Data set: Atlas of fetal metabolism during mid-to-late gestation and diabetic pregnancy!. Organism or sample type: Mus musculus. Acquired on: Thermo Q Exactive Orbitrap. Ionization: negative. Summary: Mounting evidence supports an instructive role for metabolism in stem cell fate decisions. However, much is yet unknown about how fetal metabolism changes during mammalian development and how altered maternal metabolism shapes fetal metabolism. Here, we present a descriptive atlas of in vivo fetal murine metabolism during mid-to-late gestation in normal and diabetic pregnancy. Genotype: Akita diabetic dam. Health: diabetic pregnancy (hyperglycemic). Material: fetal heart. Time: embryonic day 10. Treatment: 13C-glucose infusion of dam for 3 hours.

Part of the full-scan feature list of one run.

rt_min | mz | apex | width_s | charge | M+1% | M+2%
9.56 | 254.913 | 7.4e5 | 54 | - | - | -
9.56 | 314.019 | 5.4e5 | 27 | 1 | 9 | 4
9.56 | 304.992 | 4.8e5 | 21 | 1 | 8 | -
9.62 | 135.029 | 5.8e6 | 34 | 1 | 4 | 1
9.62 | 207.014 | 4.9e6 | 24 | 1 | 6 | -
9.62 | 565.048 | 1.6e6 | 17 | 1 | 40 | -
9.62 | 567.054 | 5.2e5 | 17 | - | - | -
9.62 | 568.058 | 4.9e5 | 20 | 1 | 45 | -
9.62 | 216.928 | 4.6e5 | 75 | - | - | -
9.62 | 571.068 | 4.2e5 | 17 | 1 | 24 | 15
9.68 | 152.985 | 8.8e5 | 20 | 1 | 3 | 5
9.68 | 404.014 | 5.6e5 | 17 | 1 | 12 | -
9.68 | 183.004 | 4.6e5 | 20 | 1 | 6 | -
9.68 | 139.014 | 4.4e5 | 20 | 1 | 4 | -
9.68 | 124.006 | 4.2e5 | 24 | - | - | -
9.73 | 195.992 | 1.6e6 | 17 | 1 | 4 | 4
9.79 | 505.988 | 1.2e6 | 24 | 1 | 14 | 6
9.79 | 362.051 | 4.4e5 | 20 | 1 | 17 | 10
9.85 | 175.035 | 4.8e5 | 20 | - | - | -
9.90 | 259.023 | 2.0e6 | 17 | 1 | 21 | 15
9.90 | 357.000 | 6.4e5 | 20 | 1 | 21 | 16
9.90 | 265.043 | 4.3e5 | 17 | - | - | -
9.90 | 262.033 | 3.8e5 | 17 | 1 | 20 | 18
10.02 | 303.084 | 7.0e5 | 17 | 1 | 12 | -
10.02 | 401.061 | 5.0e5 | 17 | 1 | 12 | -
10.13 | 174.946 | 5.4e5 | 55 | - | - | -
10.19 | 289.068 | 7.5e5 | 14 | 1 | 11 | -
10.25 | 88.987 | 9.8e5 | 11 | - | - | -
10.36 | 200.986 | 5.4e5 | 24 | 1 | 7 | 5
10.42 | 611.145 | 3.5e6 | 21 | 1 | 26 | 9
10.42 | 305.069 | 6.8e5 | 21 | 2 | 22 | -
10.42 | 210.972 | 5.3e5 | 17 | - | - | -
10.42 | 200.965 | 5.3e5 | 13 | - | - | -
10.48 | 88.987 | 9.6e6 | 20 | 1 | 2 | 1
10.48 | 96.959 | 1.7e6 | 10 | - | - | -
10.48 | 166.974 | 8.4e5 | 17 | 1 | 12 | -
10.48 | 186.964 | 7.5e5 | 17 | - | - | -
10.48 | 288.950 | 6.3e5 | 17 | - | - | -
10.53 | 264.943 | 5.2e5 | 17 | 1 | 9 | 6
10.59 | 138.970 | 2.4e6 | 20 | 1 | 2 | 1
10.59 | 194.936 | 5.0e5 | 31 | - | - | -
10.65 | 194.927 | 1.8e7 | 14 | 1 | 0 | 9
10.65 | 96.959 | 1.2e7 | 17 | - | - | -
10.65 | 216.909 | 1.6e6 | 17 | - | - | -
10.65 | 98.955 | 6.4e5 | 17 | - | - | -
10.70 | 118.941 | 4.6e5 | 27 | - | - | -
10.76 | 173.009 | 2.3e6 | 17 | 1 | 21 | 13
10.76 | 129.018 | 7.6e5 | 17 | - | - | -
10.76 | 174.937 | 4.6e5 | 27 | - | - | -
10.81 | 128.996 | 5.1e5 | 98 | - | - | -
10.87 | 191.019 | 2.1e6 | 17 | 1 | 18 | 10
10.99 | 175.024 | 8.2e5 | 18 | 1 | 6 | -
11.16 | 172.957 | 5.2e5 | 70 | - | - | -
11.28 | 117.018 | 1.3e6 | 18 | 1 | 4 | -
11.28 | 161.008 | 4.5e5 | 18 | 1 | 5 | -
11.64 | 579.027 | 5.2e5 | 18 | 1 | 30 | 20
11.87 | 94.980 | 1.4e6 | 86 | - | - | -
12.10 | 145.097 | 1.6e6 | 21 | 1 | 6 | -
12.10 | 194.905 | 4.4e5 | 48 | - | - | -
12.16 | 140.982 | 5.2e5 | 17 | 1 | 5 | -
12.22 | 116.928 | 4.4e5 | 90 | - | - | -
12.39 | 209.009 | 5.3e5 | 17 | 1 | 8 | -
12.39 | 128.996 | 4.7e5 | 59 | - | - | -
12.45 | 112.003 | 4.0e5 | 17 | 1 | 4 | -
12.56 | 173.104 | 2.5e6 | 27 | 1 | 7 | -
13.19 | 94.980 | 1.3e6 | 25 | - | - | -
13.79 | 166.054 | 1.0e6 | 369 | - | - | -
13.97 | 94.980 | 1.4e6 | 14 | - | - | -
13.97 | 238.892 | 7.0e5 | 28 | - | - | -
14.09 | 128.996 | 4.6e5 | 54 | - | - | -
14.14 | 318.858 | 5.2e5 | 24 | - | - | -
14.44 | 128.996 | 4.4e5 | 24 | - | - | -
14.56 | 172.957 | 5.1e5 | 120 | - | - | -
14.73 | 128.996 | 4.5e5 | 18 | - | - | -
15.20 | 94.992 | 3.8e5 | 77 | - | - | -
15.49 | 94.980 | 1.5e6 | 41 | - | - | -
15.54 | 100.985 | 8.3e6 | 10 | - | - | -
15.65 | 128.996 | 4.8e5 | 134 | - | - | -
15.65 | 685.774 | 4.4e5 | 30 | - | - | -
15.71 | 632.792 | 4.1e5 | 30 | - | - | -
15.77 | 96.987 | 1.2e6 | 13 | - | - | -
15.77 | 100.974 | 4.0e5 | 50 | - | - | -
15.77 | 123.002 | 3.8e5 | 23 | - | - | -
15.82 | 665.779 | 6.5e5 | 30 | - | - | -
15.82 | 82.973 | 5.8e5 | 13 | - | - | -
15.82 | 122.962 | 5.4e5 | 33 | - | - | -
15.82 | 188.929 | 5.1e5 | 17 | - | - | -
15.88 | 228.932 | 7.0e7 | 23 | 1 | 2 | 1
15.88 | 100.984 | 5.0e7 | 26 | 1 | 1 | 1
15.88 | 294.904 | 3.8e7 | 23 | 1 | 4 | 1
15.88 | 334.896 | 3.0e7 | 23 | 1 | 3 | 2
15.88 | 400.868 | 2.9e7 | 23 | 1 | 5 | 2
15.88 | 206.950 | 2.4e7 | 26 | 1 | 2 | 1
15.88 | 184.967 | 2.1e7 | 30 | 1 | 2 | 1
15.88 | 312.914 | 1.1e7 | 23 | 1 | 4 | 2
15.88 | 440.861 | 8.8e6 | 19 | 1 | 6 | 3
15.88 | 347.886 | 8.2e6 | 19 | 1 | 5 | -
15.88 | 367.882 | 6.3e6 | 19 | 1 | 5 | -
15.88 | 272.922 | 6.1e6 | 23 | 1 | 4 | 2
15.88 | 506.832 | 5.3e6 | 19 | 1 | 6 | 4
15.88 | 612.797 | 4.4e6 | 19 | 1 | 8 | 4
15.88 | 268.925 | 2.0e6 | 23 | - | - | -
15.88 | 484.850 | 2.0e6 | 19 | 1 | 7 | -
15.88 | 824.726 | 1.8e6 | 26 | 1 | 11 | -
15.88 | 378.886 | 1.7e6 | 23 | - | - | -
15.88 | 246.943 | 1.1e6 | 23 | - | - | -
15.88 | 718.761 | 9.8e5 | 30 | 1 | 12 | -
15.88 | 356.904 | 9.4e5 | 23 | - | - | -
15.88 | 314.900 | 9.3e5 | 19 | - | - | -
15.88 | 559.814 | 7.5e5 | 30 | - | - | -
15.88 | 579.810 | 7.4e5 | 30 | - | - | -
15.88 | 348.388 | 7.3e5 | 19 | 2 | 53 | -
15.88 | 930.690 | 7.0e5 | 30 | - | - | -
15.88 | 188.967 | 6.0e5 | 26 | - | - | -
15.88 | 368.384 | 5.9e5 | 19 | 2 | 58 | -
15.88 | 401.370 | 5.9e5 | 19 | - | - | -
15.88 | 122.971 | 5.4e5 | 33 | - | - | -
15.88 | 359.892 | 5.1e5 | 23 | - | - | -
15.88 | 188.948 | 5.0e5 | 26 | - | - | -
15.88 | 652.790 | 4.5e5 | 16 | - | - | -
15.88 | 399.884 | 3.9e5 | 16 | - | - | -
15.88 | 453.850 | 3.8e5 | 19 | - | - | -
15.88 | 122.930 | 3.7e5 | 33 | - | - | -
15.93 | 188.939 | 7.8e7 | 26 | 1 | 2 | 1
15.93 | 122.967 | 7.5e7 | 33 | 1 | 1 | 1
15.93 | 166.957 | 2.6e7 | 30 | 1 | 2 | 1
15.93 | 140.977 | 2.1e7 | 30 | 1 | 1 | 1
15.93 | 162.959 | 1.8e7 | 26 | 1 | 1 | 1
15.93 | 144.975 | 8.3e6 | 36 | 1 | 2 | 1
15.93 | 171.960 | 6.9e6 | 26 | 1 | 2 | -
15.93 | 277.925 | 3.0e6 | 23 | - | - | -
15.93 | 546.825 | 2.2e6 | 19 | 1 | 6 | -
15.93 | 145.983 | 2.0e6 | 30 | - | - | -
15.93 | 237.932 | 1.8e6 | 23 | - | - | -
15.93 | 96.987 | 1.5e6 | 19 | - | - | -
15.93 | 80.011 | 1.2e6 | 33 | - | - | -
15.93 | 187.955 | 8.7e5 | 23 | 1 | 15 | -
15.93 | 253.927 | 8.5e5 | 23 | - | - | -
15.93 | 343.896 | 8.0e5 | 23 | - | - | -
15.93 | 100.000 | 7.8e5 | 29 | - | - | -
15.93 | 293.920 | 7.0e5 | 23 | - | - | -
15.93 | 165.973 | 6.4e5 | 23 | - | - | -
15.93 | 82.974 | 6.3e5 | 23 | - | - | -
15.93 | 147.962 | 5.6e5 | 30 | - | - | -
15.93 | 100.995 | 4.9e5 | 26 | - | - | -
15.93 | 228.920 | 4.8e5 | 23 | - | - | -
15.93 | 228.922 | 4.5e5 | 23 | - | - | -
15.93 | 256.927 | 3.8e5 | 23 | - | - | -
15.98 | 122.951 | 6.9e5 | 26 | - | - | -
15.98 | 188.912 | 5.6e5 | 23 | - | - | -
15.98 | 100.973 | 4.8e5 | 19 | - | - | -
15.98 | 228.896 | 4.3e5 | 23 | - | - | -
15.98 | 182.988 | 3.9e5 | 30 | - | - | -
15.98 | 228.941 | 3.6e5 | 23 | - | - | -
16.04 | 456.835 | 1.9e6 | 19 | - | - | -
16.04 | 355.873 | 1.4e6 | 16 | 1 | 11 | -
16.04 | 408.855 | 1.3e6 | 16 | 1 | 10 | -
16.04 | 522.806 | 1.2e6 | 19 | - | - | -
16.04 | 375.869 | 1.1e6 | 16 | - | - | -
16.04 | 628.771 | 8.3e5 | 19 | - | - | -
16.04 | 122.981 | 6.6e5 | 29 | - | - | -
16.04 | 562.799 | 6.6e5 | 19 | - | - | -
16.04 | 188.965 | 5.0e5 | 29 | - | - | -
16.04 | 100.995 | 4.8e5 | 10 | - | - | -
16.04 | 840.700 | 4.3e5 | 16 | - | - | -
16.04 | 188.909 | 3.8e5 | 29 | - | - | -
16.09 | 310.878 | 8.2e6 | 23 | 1 | 3 | 6
16.09 | 350.870 | 5.1e6 | 20 | 1 | 4 | 7
16.09 | 416.842 | 5.0e6 | 16 | 1 | 5 | 5
16.09 | 500.825 | 5.5e5 | 16 | - | - | -
16.09 | 328.888 | 5.5e5 | 20 | - | - | -
16.09 | 394.860 | 5.0e5 | 20 | - | - | -
16.09 | 372.878 | 4.8e5 | 20 | - | - | -
16.09 | 363.860 | 4.5e5 | 16 | - | - | -
16.09 | 293.899 | 4.2e5 | 20 | - | - | -
16.15 | 204.913 | 2.4e7 | 27 | 1 | 2 | 6
16.15 | 244.906 | 1.3e7 | 23 | 1 | 2 | 7
16.15 | 288.896 | 2.0e6 | 23 | - | - | -
16.15 | 432.816 | 1.9e6 | 20 | 1 | 5 | 13
16.15 | 222.924 | 9.0e5 | 27 | - | - | -
16.15 | 472.808 | 7.0e5 | 23 | - | - | -
16.15 | 187.934 | 6.8e5 | 27 | - | - | -
16.15 | 178.933 | 5.6e5 | 27 | - | - | -
16.15 | 538.780 | 5.3e5 | 23 | - | - | -
16.15 | 516.798 | 4.0e5 | 17 | - | - | -
16.20 | 138.941 | 1.7e7 | 27 | 1 | 1 | 6
16.20 | 182.931 | 8.7e6 | 27 | 1 | 2 | 7
16.20 | 200.941 | 3.4e6 | 27 | 1 | 2 | 7
16.20 | 326.852 | 3.2e6 | 23 | 1 | 3 | 12
16.20 | 156.951 | 2.5e6 | 27 | - | - | -
16.20 | 366.844 | 2.1e6 | 20 | 1 | 4 | 11
16.20 | 161.957 | 3.7e5 | 27 | - | - | -
16.26 | 116.959 | 1.6e7 | 31 | 1 | 1 | 7
16.26 | 220.887 | 7.3e6 | 24 | 1 | 3 | 13
16.26 | 160.949 | 5.5e6 | 31 | 1 | 2 | 7
16.26 | 260.880 | 4.3e6 | 20 | 1 | 2 | 14
16.26 | 72.969 | 4.1e6 | 31 | - | - | -
16.26 | 154.915 | 1.5e6 | 20 | - | - | -
16.26 | 304.870 | 1.2e6 | 20 | - | - | -
16.26 | 139.975 | 1.1e6 | 31 | - | - | -
